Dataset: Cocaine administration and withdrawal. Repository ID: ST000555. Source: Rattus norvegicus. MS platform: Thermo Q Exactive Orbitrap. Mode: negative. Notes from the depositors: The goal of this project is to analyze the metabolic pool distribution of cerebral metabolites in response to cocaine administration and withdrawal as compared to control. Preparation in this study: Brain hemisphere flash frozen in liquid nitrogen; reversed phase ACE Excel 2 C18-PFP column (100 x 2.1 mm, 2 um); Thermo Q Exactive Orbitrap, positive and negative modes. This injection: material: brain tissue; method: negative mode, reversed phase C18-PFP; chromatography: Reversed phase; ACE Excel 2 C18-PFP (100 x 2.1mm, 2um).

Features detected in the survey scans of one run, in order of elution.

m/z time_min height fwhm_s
651.0 5.85 1.4e4 3
965.1 5.85 1.3e4 6
940.2 5.85 1.2e4 4
636.3 5.85 1.2e4 5
681.1 5.85 1.1e4 3
205.1 5.85 1.0e4 2
907.2 5.85 1.0e4 1
369.3 5.85 9.7e3 4
441.2 5.85 9.6e3 4
712.5 5.85 8.9e3 14
909.5 5.85 8.3e3 5
621.8 5.85 7.3e3 4
885.8 5.85 7.1e3 3
250.9 5.85 6.5e3 3
228.3 5.85 6.0e3 5
137.0 5.85 6.0e3 3
300.3 5.85 5.5e3 2
393.8 5.85 3.7e4 2
871.6 5.85 2.3e4 6
899.9 5.85 1.9e4 6
556.1 5.85 1.6e4 3
184.0 5.85 1.5e4 10
787.5 5.85 1.5e4 7
383.3 5.85 1.3e4 4
634.2 5.85 1.1e4 4
201.2 5.85 6.0e3 3
666.1 5.85 5.8e3 3
977.8 5.85 5.4e3 4
341.3 5.86 8.8e3 4
753.5 5.86 6.6e3 3
342.2 5.86 6.0e3 2
457.3 5.86 6.0e3 6
699.4 5.86 5.5e3 4
904.1 5.87 3.4e4 7
864.2 5.87 2.6e4 3
829.3 5.87 2.3e4 3
944.3 5.87 1.5e4 5
85.0 5.87 1.3e4 6
974.2 5.87 1.2e4 4
947.2 5.87 1.1e4 7
920.6 5.87 9.4e3 11
719.4 5.87 9.0e3 4
913.7 5.87 8.9e3 4
912.6 5.87 8.6e3 4
515.3 5.87 5.7e3 4
640.2 5.87 5.4e3 6
853.4 5.87 2.8e4 3
851.4 5.87 2.3e4 4
903.5 5.87 2.2e4 4
656.7 5.87 2.2e4 22
774.6 5.87 1.9e4 14
608.7 5.87 1.8e4 14
886.8 5.87 1.5e4 3
794.3 5.87 1.2e4 13
848.9 5.87 1.1e4 2
909.1 5.87 9.9e3 2
941.3 5.87 8.9e3 2
475.2 5.87 6.0e3 4
737.3 5.87 5.7e3 3
830.9 5.88 2.6e4 3
786.5 5.88 2.2e4 10
395.3 5.88 1.9e4 2
972.0 5.88 1.8e4 4
635.0 5.88 1.8e4 3
997.4 5.88 8.1e3 3
740.0 5.88 7.7e3 3
996.6 5.88 7.2e3 4
451.3 5.88 6.7e3 5
282.4 5.89 3.3e4 27
714.7 5.89 2.1e4 5
903.0 5.89 2.1e4 6
945.9 5.89 1.6e4 4
887.3 5.89 1.4e4 5
609.5 5.89 1.2e4 2
752.1 5.89 1.2e4 3
935.6 5.89 1.1e4 2
643.0 5.89 1.1e4 3
492.4 5.89 9.8e3 3
265.4 5.89 8.8e3 4
151.0 5.89 8.5e3 2
959.1 5.89 6.7e3 3
465.6 5.89 6.6e3 4
969.8 5.89 6.5e3 6
954.6 5.89 6.0e3 9
522.2 5.89 5.8e3 6
424.4 5.89 5.7e3 5
900.9 5.90 1.9e4 12
963.1 5.90 6.1e3 6
629.6 5.90 5.6e3 3
980.1 5.90 5.5e3 8
357.0 5.90 3.7e4 4
606.0 5.90 1.8e4 3
908.2 5.90 7.7e3 2
833.8 5.91 4.1e4 6
923.9 5.91 3.3e4 7
370.2 5.91 3.1e4 4
326.2 5.91 2.6e4 2
595.5 5.91 2.0e4 4
369.5 5.91 1.7e4 2
891.3 5.91 1.7e4 10
